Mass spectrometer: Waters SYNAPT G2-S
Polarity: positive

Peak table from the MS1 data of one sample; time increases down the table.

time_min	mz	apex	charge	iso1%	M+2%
12.55	190.986	9.4e1	-	-	-
12.57	205.158	1.8e2	-	-	-
12.57	260.899	1.5e2	-	-	-
12.57	215.932	1.2e2	-	-	-
12.57	269.226	1.2e2	-	-	-
12.57	111.011	1.2e2	-	-	-
12.57	206.889	1.1e2	-	-	-
12.58	257.247	3.7e2	-	-	-
12.58	356.070	1.4e2	-	-	-
12.58	229.235	1.3e2	-	-	-
12.58	150.027	9.9e1	-	-	-
12.60	297.082	4.1e2	-	-	-
12.60	282.221	2.4e2	-	-	-
12.60	372.102	1.7e2	-	-	-
12.60	117.070	1.7e2	-	-	-
12.60	169.089	1.6e2	-	-	-
12.60	255.210	1.5e2	-	-	-
12.60	130.033	1.3e2	-	-	-
12.60	284.294	1.0e2	-	-	-
12.60	147.117	1.0e2	-	-	-
12.60	121.029	9.4e1	-	-	-
12.62	230.869	1.6e2	-	-	-
12.62	265.874	1.5e2	-	-	-
12.62	118.979	1.4e2	-	-	-
12.62	264.911	1.4e2	-	-	-
12.62	270.886	1.3e2	-	-	-
12.63	188.907	2.0e2	-	-	-
12.63	160.971	1.4e2	-	-	-
12.63	198.918	1.2e2	-	-	-
12.63	128.062	1.0e2	-	-	-
12.66	220.111	1.4e2	-	-	-
12.66	256.263	1.2e2	-	-	-
12.66	226.922	1.1e2	-	-	-
12.68	220.179	2.9e2	-	-	-
12.68	121.064	2.0e2	-	-	-
12.68	282.218	1.4e2	-	-	-
12.68	279.158	1.3e2	-	-	-
12.71	138.965	1.8e2	-	-	-
12.71	293.845	1.6e2	-	-	-
12.71	112.967	1.6e2	-	-	-
